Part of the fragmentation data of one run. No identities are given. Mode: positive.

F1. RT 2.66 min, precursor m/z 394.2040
244.213 : 100%, 236.070 : 25%, 168.010 : 22%, 297.939 : 21%, 227.183 : 19%, 185.165 : 18%, 331.229 : 18%, 134.114 : 18%, 170.002 : 18%, 122.002 : 17%, 180.008 : 17%, 162.070 : 17%, 184.117 : 16%, 238.068 : 16%, 331.120 : 16%, 360.004 : 16%, 185.112 : 16%, 293.117 : 16%, 313.168 : 15%, 234.142 : 15%, 273.006 : 15%, 149.024 : 15%, 149.994 : 15%, 168.986 : 15%, 349.186 : 15%, 78.990 : 14%, 329.178 : 14%, 160.918 : 14%, 182.003 : 14%, 114.105 : 13%, 163.091 : 13%, 171.117 : 13%, 107.083 : 13%, 152.067 : 13%, 198.109 : 13%, 314.176 : 13%

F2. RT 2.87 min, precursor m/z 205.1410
178.120 : 100%, 162.973 : 13%, 142.042 : 10%, 144.007 : 10%, 147.016 : 9%, 179.122 : 9%, 168.836 : 8%, 123.973 : 8%, 136.987 : 8%, 132.080 : 8%, 148.079 : 8%, 180.052 : 8%, 107.046 : 7%, 171.101 : 7%, 147.081 : 7%, 189.144 : 7%, 193.028 : 7%, 123.042 : 7%, 139.107 : 7%, 166.956 : 7%, 165.080 : 7%, 196.130 : 7%, 128.056 : 7%, 202.953 : 7%, 180.140 : 6%, 181.004 : 6%, 179.977 : 6%

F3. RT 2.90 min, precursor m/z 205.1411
178.119 : 100%, 162.971 : 10%, 159.098 : 9%, 179.127 : 8%, 191.075 : 7%, 150.955 : 7%, 182.087 : 7%, 111.079 : 6%, 193.816 : 6%, 105.072 : 6%, 143.002 : 6%, 145.927 : 6%, 163.124 : 6%, 177.143 : 6%, 192.047 : 5%, 196.130 : 5%, 147.069 : 5%, 134.095 : 5%, 138.962 : 5%, 152.996 : 5%, 184.163 : 5%, 197.133 : 5%

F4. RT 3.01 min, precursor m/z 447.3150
251.124 : 100%, 445.268 : 94%, 407.183 : 93%, 409.216 : 89%, 445.188 : 84%, 219.062 : 77%, 320.161 : 77%, 370.679 : 74%, 233.077 : 69%, 113.064 : 68%, 445.221 : 67%, 321.159 : 65%, 388.065 : 65%, 268.038 : 64%, 357.918 : 64%, 445.335 : 64%, 147.117 : 63%, 279.089 : 63%, 260.135 : 62%, 431.274 : 62%, 167.106 : 60%, 161.057 : 59%, 315.205 : 59%, 335.180 : 59%, 382.200 : 58%, 389.050 : 58%, 122.070 : 57%, 190.097 : 57%, 397.034 : 57%, 401.173 : 57%, 185.115 : 56%, 275.131 : 56%, 300.208 : 56%, 188.094 : 54%, 217.157 : 54%, 226.100 : 54%

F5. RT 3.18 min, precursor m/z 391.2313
389.195 : 100%, 149.022 : 93%, 235.090 : 73%, 303.118 : 64%, 165.054 : 55%, 375.203 : 50%, 190.103 : 47%, 287.166 : 44%, 305.139 : 44%, 261.111 : 37%, 304.176 : 37%, 231.138 : 36%, 206.087 : 36%, 147.082 : 34%, 262.119 : 34%, 170.130 : 33%, 373.199 : 33%, 181.053 : 33%, 209.123 : 33%, 341.212 : 33%, 181.101 : 31%, 335.673 : 31%, 119.091 : 30%, 206.155 : 30%, 223.052 : 30%, 166.085 : 29%, 287.124 : 29%, 191.070 : 29%, 207.122 : 29%, 327.927 : 29%, 186.089 : 28%, 197.091 : 28%, 295.129 : 28%, 167.098 : 28%, 285.116 : 28%, 301.105 : 28%

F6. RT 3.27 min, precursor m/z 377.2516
375.210 : 100%, 358.201 : 12%, 375.120 : 10%, 241.052 : 9%, 167.147 : 9%, 111.048 : 8%, 323.165 : 8%, 339.196 : 8%, 229.066 : 8%, 303.157 : 8%, 212.157 : 8%, 279.096 : 8%, 109.103 : 7%, 244.102 : 7%, 307.087 : 7%, 283.139 : 7%, 298.129 : 7%, 125.059 : 7%, 135.112 : 7%, 268.194 : 7%, 172.086 : 7%, 263.108 : 7%, 334.848 : 7%, 339.166 : 7%, 341.214 : 7%, 357.197 : 7%, 259.169 : 7%, 375.175 : 7%, 185.158 : 7%, 200.111 : 7%, 249.048 : 7%, 249.082 : 7%, 262.085 : 7%, 313.188 : 7%, 107.085 : 6%, 195.134 : 6%

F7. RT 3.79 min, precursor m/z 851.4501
437.194 : 100%, 438.191 : 33%, 437.311 : 13%, 132.999 : 11%, 366.114 : 10%, 136.124 : 10%, 455.162 : 10%, 772.357 : 9%, 387.210 : 8%, 808.020 : 8%, 436.299 : 8%, 438.264 : 8%, 411.169 : 7%, 273.081 : 7%, 484.773 : 7%, 435.242 : 7%, 481.728 : 7%, 399.213 : 7%, 441.791 : 7%, 481.252 : 7%, 325.225 : 6%, 250.070 : 6%, 275.134 : 6%, 703.325 : 6%, 849.358 : 6%, 240.169 : 6%, 318.997 : 6%, 506.985 : 6%, 802.526 : 6%, 457.211 : 6%, 468.190 : 6%, 355.156 : 6%, 438.316 : 5%, 849.409 : 5%, 434.288 : 5%, 439.235 : 4%

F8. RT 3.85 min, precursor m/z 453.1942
451.226 : 100%, 317.209 : 97%, 223.124 : 71%, 155.004 : 65%, 228.076 : 65%, 375.201 : 65%, 449.297 : 65%, 133.981 : 63%, 451.151 : 63%, 224.151 : 62%, 209.134 : 58%, 233.095 : 58%, 311.942 : 58%, 451.347 : 57%, 321.136 : 56%, 402.468 : 56%, 291.120 : 54%, 371.027 : 54%, 416.321 : 54%, 286.979 : 53%, 375.070 : 53%, 153.090 : 52%, 224.914 : 52%, 166.058 : 51%, 333.212 : 49%, 391.198 : 49%, 442.080 : 49%, 169.121 : 48%, 298.919 : 48%, 450.173 : 48%, 261.060 : 47%, 413.270 : 47%, 154.049 : 46%, 326.152 : 46%, 336.952 : 46%, 436.300 : 46%

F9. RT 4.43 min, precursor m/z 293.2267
160.134 : 100%, 273.217 : 63%, 161.136 : 49%, 257.251 : 36%, 291.135 : 31%, 103.093 : 29%, 109.105 : 29%, 158.116 : 25%, 179.114 : 25%, 230.889 : 23%, 142.121 : 22%, 203.966 : 22%, 128.059 : 22%, 157.022 : 21%, 108.056 : 20%, 179.231 : 20%, 210.948 : 20%, 231.086 : 19%, 271.023 : 19%, 275.194 : 19%, 247.170 : 17%, 276.137 : 14%

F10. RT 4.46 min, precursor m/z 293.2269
275.198 : 100%, 160.133 : 58%, 273.219 : 43%, 241.105 : 28%, 272.060 : 26%, 142.120 : 25%, 149.132 : 24%, 189.125 : 23%, 236.909 : 22%, 274.148 : 22%, 243.036 : 21%, 269.146 : 21%, 211.992 : 21%, 279.139 : 21%, 274.220 : 20%, 235.111 : 20%, 179.114 : 19%, 219.180 : 18%, 291.151 : 18%, 254.866 : 18%, 269.081 : 17%, 277.184 : 17%, 127.113 : 17%, 291.198 : 16%

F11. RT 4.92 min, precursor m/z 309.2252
207.099 : 100%, 149.094 : 72%, 291.191 : 37%, 166.098 : 16%, 208.103 : 13%, 151.083 : 8%, 252.212 : 8%, 150.095 : 7%, 254.112 : 7%, 275.201 : 7%, 170.203 : 7%, 195.105 : 6%, 292.199 : 6%, 209.111 : 6%, 235.134 : 6%, 268.231 : 6%, 306.203 : 6%, 189.074 : 5%, 112.116 : 5%, 250.232 : 5%, 307.230 : 5%, 178.232 : 5%, 190.972 : 5%, 293.194 : 5%, 244.884 : 5%, 307.151 : 5%, 229.149 : 5%, 163.073 : 5%, 213.027 : 5%, 245.055 : 5%, 125.094 : 5%, 289.186 : 4%, 307.184 : 4%, 233.184 : 4%, 181.079 : 3%

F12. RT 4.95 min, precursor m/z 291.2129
160.134 : 100%, 207.106 : 21%, 237.103 : 20%, 162.951 : 19%, 64.961 : 18%, 131.000 : 18%, 120.012 : 17%, 209.948 : 17%, 249.191 : 16%, 261.846 : 16%, 276.203 : 16%, 161.137 : 16%, 244.875 : 16%, 273.215 : 16%, 289.170 : 16%, 165.168 : 15%, 248.033 : 15%, 289.216 : 15%, 158.115 : 14%, 174.135 : 14%, 253.184 : 14%, 255.135 : 14%, 288.287 : 14%, 127.098 : 14%, 247.088 : 14%, 155.107 : 13%, 207.060 : 13%, 245.105 : 13%, 236.986 : 11%

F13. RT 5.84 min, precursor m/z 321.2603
207.099 : 100%, 301.084 : 71%, 122.930 : 58%, 304.237 : 57%, 110.102 : 56%, 121.070 : 56%, 238.897 : 56%, 319.137 : 55%, 275.206 : 54%, 303.236 : 51%, 312.153 : 50%, 303.304 : 49%, 113.963 : 48%, 281.157 : 48%, 236.874 : 47%, 260.080 : 44%, 234.032 : 43%, 193.163 : 42%, 281.251 : 41%, 319.284 : 41%

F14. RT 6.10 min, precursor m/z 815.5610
754.762 : 100%, 645.325 : 88%, 391.005 : 84%, 310.917 : 81%, 133.091 : 79%, 771.384 : 79%, 162.919 : 77%, 495.163 : 77%, 657.876 : 77%, 677.362 : 75%, 677.129 : 74%, 746.981 : 74%, 605.137 : 72%, 605.313 : 72%, 683.170 : 72%, 622.872 : 70%, 797.415 : 70%, 397.910 : 67%, 494.884 : 67%, 543.346 : 67%, 671.089 : 67%, 674.243 : 67%, 636.454 : 61%, 698.084 : 61%, 811.571 : 51%, 344.220 : 47%

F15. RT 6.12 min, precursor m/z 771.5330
226.952 : 100%, 768.541 : 92%, 769.367 : 75%, 566.875 : 72%, 550.914 : 71%, 768.329 : 68%, 486.198 : 67%, 529.351 : 67%, 686.396 : 67%, 471.165 : 61%, 634.904 : 61%, 769.418 : 61%, 341.019 : 60%, 768.365 : 60%, 288.877 : 58%, 362.923 : 58%, 680.172 : 58%, 701.137 : 58%, 430.926 : 57%, 533.084 : 57%, 648.073 : 57%, 298.913 : 56%, 513.340 : 56%, 292.929 : 54%, 769.556 : 54%, 368.907 : 53%, 150.057 : 51%, 303.080 : 51%, 654.436 : 51%, 767.416 : 51%, 443.261 : 50%, 344.228 : 49%, 499.904 : 49%

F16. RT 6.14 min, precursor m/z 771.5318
768.371 : 100%, 384.853 : 60%, 226.951 : 58%, 335.216 : 54%, 415.214 : 53%, 359.071 : 52%, 401.232 : 52%, 133.084 : 51%, 413.262 : 51%, 313.280 : 49%, 507.272 : 47%, 396.859 : 46%, 443.169 : 44%, 685.367 : 44%, 371.181 : 43%, 456.136 : 43%, 523.799 : 43%, 507.240 : 42%, 509.372 : 42%, 635.852 : 42%, 686.383 : 42%, 566.887 : 41%, 723.078 : 40%, 152.102 : 39%, 161.971 : 39%, 308.110 : 39%, 769.471 : 39%, 336.124 : 38%, 489.957 : 38%, 768.547 : 38%, 767.526 : 32%, 769.366 : 32%

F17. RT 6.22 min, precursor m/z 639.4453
559.128 : 100%, 554.300 : 98%, 345.251 : 91%, 192.150 : 85%, 139.021 : 78%, 467.162 : 74%, 169.082 : 71%, 507.120 : 71%, 199.099 : 69%, 364.084 : 69%, 593.360 : 69%, 216.938 : 68%, 365.285 : 68%, 637.334 : 68%, 227.125 : 63%, 363.204 : 63%, 595.737 : 60%, 313.273 : 58%, 109.103 : 57%, 155.071 : 57%, 302.900 : 57%, 507.048 : 57%, 583.301 : 57%, 226.948 : 55%, 301.195 : 55%, 429.301 : 55%, 433.889 : 55%, 555.478 : 55%, 636.450 : 55%, 596.019 : 54%, 149.092 : 51%, 553.302 : 49%

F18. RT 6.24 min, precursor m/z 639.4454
227.125 : 100%, 636.463 : 86%, 553.301 : 81%, 636.615 : 78%, 242.107 : 76%, 270.968 : 76%, 365.251 : 76%, 633.847 : 74%, 331.217 : 72%, 116.991 : 71%, 228.131 : 71%, 287.144 : 69%, 210.134 : 68%, 359.206 : 68%, 156.076 : 67%, 481.838 : 67%, 637.273 : 67%, 177.114 : 65%, 363.215 : 65%, 125.062 : 64%, 243.130 : 63%, 598.202 : 63%, 283.103 : 61%, 576.793 : 61%, 129.996 : 60%, 300.084 : 60%, 537.315 : 60%, 637.218 : 60%, 513.254 : 58%, 572.895 : 58%, 259.122 : 57%, 636.389 : 57%, 323.115 : 56%, 415.044 : 56%, 449.192 : 56%, 314.990 : 54%

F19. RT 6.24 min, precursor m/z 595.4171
509.275 : 100%, 305.033 : 90%, 146.065 : 79%, 175.136 : 71%, 200.101 : 71%, 205.969 : 71%, 355.197 : 68%, 585.191 : 65%, 368.957 : 63%, 588.676 : 63%, 331.175 : 62%, 511.282 : 62%, 243.114 : 60%, 247.099 : 59%, 510.274 : 59%, 399.245 : 57%, 157.065 : 56%, 112.045 : 54%, 336.208 : 54%, 371.219 : 54%, 414.331 : 54%, 592.337 : 54%, 361.057 : 51%

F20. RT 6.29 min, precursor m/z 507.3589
307.199 : 100%, 226.951 : 86%, 267.914 : 84%, 454.229 : 83%, 325.994 : 81%, 469.371 : 81%, 504.278 : 81%, 155.065 : 79%, 192.183 : 78%, 276.880 : 78%, 63.925 : 76%, 312.094 : 76%, 435.229 : 76%, 467.355 : 76%, 257.028 : 74%, 156.075 : 72%, 445.123 : 71%, 181.109 : 69%, 243.121 : 69%, 326.095 : 69%, 470.248 : 69%, 227.194 : 67%, 290.802 : 67%, 429.115 : 67%, 449.792 : 67%, 215.089 : 65%, 257.109 : 65%, 420.168 : 64%, 467.304 : 64%, 186.083 : 62%, 287.152 : 62%, 383.188 : 62%, 233.111 : 60%, 275.111 : 60%, 505.337 : 60%, 421.216 : 55%

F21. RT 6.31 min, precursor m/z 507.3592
421.225 : 100%, 171.062 : 65%, 422.228 : 50%, 372.209 : 39%, 213.078 : 37%, 230.113 : 36%, 483.198 : 35%, 500.002 : 34%, 469.298 : 33%, 155.065 : 31%, 156.076 : 31%, 199.099 : 30%, 215.089 : 30%, 435.237 : 29%, 381.189 : 28%, 259.112 : 27%, 269.225 : 27%, 263.151 : 26%, 217.108 : 26%, 358.720 : 26%, 487.162 : 26%, 493.328 : 26%, 319.218 : 24%, 315.157 : 24%, 441.939 : 24%, 504.368 : 24%, 487.309 : 23%

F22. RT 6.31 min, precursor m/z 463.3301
377.193 : 100%, 459.555 : 41%, 210.119 : 40%, 299.295 : 37%, 161.070 : 36%, 165.088 : 34%, 177.111 : 34%, 219.083 : 31%, 304.086 : 30%, 227.194 : 29%, 319.200 : 29%, 461.277 : 29%, 174.066 : 28%, 372.159 : 28%, 460.250 : 28%, 359.222 : 27%, 127.039 : 26%, 278.196 : 26%, 305.141 : 26%, 360.936 : 26%, 363.113 : 26%, 293.107 : 26%, 460.382 : 26%, 298.146 : 24%, 171.065 : 24%, 215.090 : 24%, 386.224 : 24%, 393.205 : 24%, 155.069 : 23%, 337.161 : 20%

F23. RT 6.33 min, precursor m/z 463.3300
391.219 : 100%, 377.189 : 86%, 396.368 : 74%, 257.136 : 67%, 155.064 : 66%, 222.233 : 60%, 84.943 : 59%, 337.161 : 59%, 337.187 : 59%, 365.148 : 58%, 199.092 : 56%, 265.957 : 55%, 429.296 : 55%, 171.057 : 54%, 231.210 : 54%, 424.174 : 54%, 460.408 : 54%, 328.943 : 52%, 431.257 : 51%, 115.978 : 50%, 393.197 : 50%, 119.028 : 49%, 392.223 : 49%, 437.806 : 47%, 243.124 : 45%, 353.186 : 45%, 430.427 : 45%, 144.092 : 44%, 303.960 : 44%, 403.167 : 44%, 461.276 : 36%

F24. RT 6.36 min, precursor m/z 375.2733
373.264 : 100%, 143.088 : 63%, 337.241 : 63%, 206.095 : 59%, 304.901 : 54%, 354.204 : 54%, 353.203 : 52%, 359.874 : 51%, 131.085 : 48%, 198.146 : 47%, 372.209 : 47%, 180.130 : 46%, 286.289 : 46%, 310.202 : 46%, 223.127 : 44%, 319.223 : 44%, 333.234 : 44%, 335.195 : 44%, 189.078 : 41%, 203.103 : 41%, 275.137 : 41%, 297.240 : 41%, 326.907 : 41%, 333.165 : 40%, 337.229 : 27%

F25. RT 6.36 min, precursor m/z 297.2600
279.232 : 100%, 251.239 : 15%, 123.118 : 10%, 280.234 : 9%, 109.102 : 9%, 167.142 : 8%, 261.223 : 8%, 165.127 : 7%, 121.103 : 7%, 131.087 : 7%, 155.107 : 6%, 243.217 : 6%, 107.090 : 5%, 195.139 : 5%, 95.086 : 5%, 209.157 : 5%, 137.130 : 4%, 187.148 : 4%, 223.169 : 4%, 141.086 : 4%, 125.102 : 4%, 277.214 : 4%, 135.123 : 4%, 205.162 : 4%, 295.219 : 4%, 181.125 : 4%, 265.162 : 4%, 149.134 : 3%, 221.191 : 3%, 151.117 : 3%, 196.106 : 3%, 253.255 : 3%, 153.126 : 3%, 160.127 : 3%, 163.148 : 3%, 197.154 : 3%

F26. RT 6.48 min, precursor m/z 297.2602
183.137 : 100%, 251.238 : 59%, 279.233 : 35%, 169.159 : 32%, 184.144 : 24%, 137.099 : 17%, 252.238 : 15%, 151.109 : 13%, 237.040 : 10%, 121.103 : 10%, 251.200 : 9%, 261.226 : 9%, 190.015 : 8%, 233.230 : 8%, 261.088 : 7%, 108.086 : 7%, 150.035 : 7%, 169.033 : 7%, 107.089 : 7%, 109.098 : 7%, 197.155 : 7%, 153.124 : 7%, 163.168 : 7%, 166.078 : 6%, 234.982 : 6%, 139.111 : 6%, 142.128 : 6%, 155.103 : 6%, 170.160 : 6%, 246.964 : 6%, 280.238 : 6%, 295.321 : 6%, 178.985 : 6%, 191.144 : 6%, 295.198 : 6%, 147.119 : 6%

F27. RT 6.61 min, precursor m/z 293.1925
160.132 : 100%, 158.116 : 56%, 273.217 : 50%, 158.964 : 42%, 291.198 : 41%, 149.026 : 33%, 74.898 : 31%, 248.009 : 31%, 186.995 : 30%, 277.246 : 27%, 140.915 : 24%, 142.120 : 24%, 227.955 : 23%, 100.998 : 23%, 161.138 : 23%, 276.901 : 23%, 181.044 : 22%, 259.239 : 21%, 139.072 : 20%

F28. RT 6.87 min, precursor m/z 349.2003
347.257 : 100%, 309.202 : 86%, 128.023 : 61%, 235.135 : 59%, 319.181 : 52%, 347.167 : 52%, 107.054 : 41%, 251.143 : 40%, 145.017 : 38%, 187.143 : 38%, 347.212 : 37%, 294.900 : 36%

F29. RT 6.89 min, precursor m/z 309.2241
215.191 : 100%, 111.044 : 98%, 201.089 : 94%, 147.081 : 89%, 167.036 : 83%, 224.106 : 80%, 247.953 : 74%, 143.031 : 72%, 149.047 : 70%, 176.912 : 70%, 205.923 : 69%, 221.149 : 69%, 269.143 : 69%, 270.990 : 67%, 307.156 : 67%, 293.252 : 65%

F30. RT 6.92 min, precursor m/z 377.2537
375.251 : 100%, 265.139 : 82%, 339.143 : 72%, 188.107 : 62%, 375.164 : 56%, 109.065 : 49%, 293.172 : 48%, 311.204 : 48%, 323.322 : 46%, 192.942 : 44%, 223.133 : 44%, 227.205 : 42%, 362.244 : 41%, 251.158 : 39%, 309.198 : 39%, 222.108 : 38%, 289.966 : 38%, 355.223 : 38%, 359.032 : 38%, 189.080 : 37%, 220.932 : 37%, 237.110 : 37%, 237.165 : 37%, 344.215 : 36%

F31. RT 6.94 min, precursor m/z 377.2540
375.253 : 100%, 223.133 : 42%, 375.721 : 41%, 240.922 : 39%, 300.341 : 34%, 148.004 : 32%, 224.147 : 32%, 151.075 : 30%, 129.987 : 30%, 274.104 : 28%, 265.147 : 27%, 301.147 : 26%, 198.106 : 26%, 278.198 : 25%, 283.249 : 24%, 267.168 : 22%, 317.087 : 21%, 329.169 : 21%, 294.013 : 20%, 322.306 : 20%, 309.208 : 19%

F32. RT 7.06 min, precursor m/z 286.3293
284.335 : 100%, 284.224 : 33%, 284.295 : 31%, 179.998 : 27%, 266.225 : 26%, 176.066 : 24%, 248.144 : 24%, 266.073 : 24%, 243.089 : 23%, 226.950 : 23%, 255.164 : 22%, 268.302 : 22%, 206.180 : 21%

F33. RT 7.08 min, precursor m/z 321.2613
319.219 : 100%, 243.132 : 63%, 149.095 : 55%, 277.090 : 50%, 183.912 : 46%, 237.177 : 44%, 319.139 : 43%, 266.768 : 41%, 160.132 : 39%, 212.987 : 38%, 303.224 : 37%, 265.252 : 35%, 319.188 : 34%

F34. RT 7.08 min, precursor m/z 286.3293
284.332 : 100%, 284.299 : 61%, 219.999 : 48%, 179.025 : 44%, 186.052 : 44%, 265.897 : 44%, 195.070 : 40%, 243.253 : 39%, 268.301 : 39%, 166.979 : 37%, 283.942 : 33%, 158.973 : 32%, 198.047 : 32%

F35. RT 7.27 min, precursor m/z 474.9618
257.950 : 100%, 255.951 : 84%, 183.998 : 42%, 472.940 : 38%, 259.944 : 35%, 132.975 : 31%, 256.957 : 25%, 185.994 : 24%, 203.989 : 22%, 288.996 : 21%, 219.975 : 19%, 182.013 : 17%, 137.029 : 17%, 286.992 : 16%, 184.997 : 14%, 201.994 : 14%, 205.996 : 11%, 168.015 : 11%, 183.136 : 11%, 133.983 : 11%, 124.972 : 11%, 130.041 : 11%, 441.774 : 10%, 366.289 : 10%, 119.926 : 10%, 134.970 : 10%, 189.018 : 10%, 261.947 : 10%, 456.353 : 10%, 217.991 : 9%, 321.247 : 9%, 404.970 : 9%, 438.963 : 9%, 473.340 : 9%, 166.020 : 9%, 290.993 : 9%

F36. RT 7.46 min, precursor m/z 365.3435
157.099 : 100%, 158.104 : 67%, 159.118 : 50%, 326.247 : 34%, 194.118 : 28%, 219.212 : 28%, 274.138 : 27%, 341.236 : 26%, 156.895 : 25%, 235.137 : 25%, 160.119 : 25%, 323.175 : 25%, 350.275 : 24%, 212.151 : 23%, 241.188 : 23%, 142.077 : 22%, 225.162 : 22%, 95.082 : 21%, 269.224 : 21%, 324.246 : 21%, 128.059 : 21%, 213.161 : 21%, 268.226 : 21%, 363.259 : 21%, 145.103 : 20%, 96.041 : 20%, 109.098 : 20%, 265.204 : 20%, 129.070 : 19%, 212.125 : 19%, 114.861 : 19%, 363.287 : 19%, 156.092 : 18%, 168.090 : 18%, 317.226 : 18%, 183.114 : 18%

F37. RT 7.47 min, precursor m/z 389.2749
167.037 : 100%, 319.227 : 86%, 276.119 : 83%, 137.066 : 56%, 204.190 : 51%, 222.114 : 51%, 381.895 : 48%, 176.101 : 46%, 212.134 : 45%, 291.082 : 45%, 322.171 : 45%, 320.217 : 43%, 387.251 : 43%, 148.077 : 42%, 205.050 : 42%, 339.133 : 42%, 320.854 : 41%, 149.020 : 40%, 329.246 : 40%, 349.843 : 39%

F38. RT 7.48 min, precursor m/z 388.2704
386.152 : 100%, 277.181 : 81%, 384.337 : 75%, 149.028 : 72%, 276.128 : 53%, 216.109 : 48%, 320.232 : 47%, 239.180 : 43%, 371.234 : 37%, 273.210 : 36%, 172.965 : 36%, 174.136 : 36%, 304.147 : 35%, 327.929 : 35%, 309.907 : 34%, 324.228 : 34%, 249.959 : 33%, 279.162 : 33%, 322.979 : 32%, 125.061 : 31%, 148.033 : 30%, 323.265 : 30%, 340.016 : 30%, 383.331 : 30%, 365.319 : 30%, 319.231 : 25%

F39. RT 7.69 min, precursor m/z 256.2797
157.125 : 100%, 133.976 : 96%, 238.249 : 96%, 195.135 : 92%, 219.905 : 90%, 240.129 : 90%, 102.092 : 85%, 157.047 : 85%, 190.125 : 85%, 116.106 : 83%, 212.134 : 83%, 158.151 : 79%, 237.129 : 77%

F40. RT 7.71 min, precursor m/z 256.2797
107.125 : 100%, 181.123 : 100%, 239.153 : 88%, 130.121 : 84%, 120.950 : 82%, 97.102 : 81%, 116.103 : 81%, 215.218 : 81%, 102.090 : 79%, 234.959 : 77%, 97.064 : 74%, 224.130 : 74%, 139.148 : 72%, 240.123 : 68%, 251.826 : 68%, 213.929 : 61%, 225.918 : 61%

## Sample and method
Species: Cyanobacteria
Acquired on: maXis
Preparation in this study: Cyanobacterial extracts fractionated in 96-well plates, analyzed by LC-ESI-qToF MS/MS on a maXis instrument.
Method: LC-ESI-qToF MS/MS, maXis
Data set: Cyanobacteria
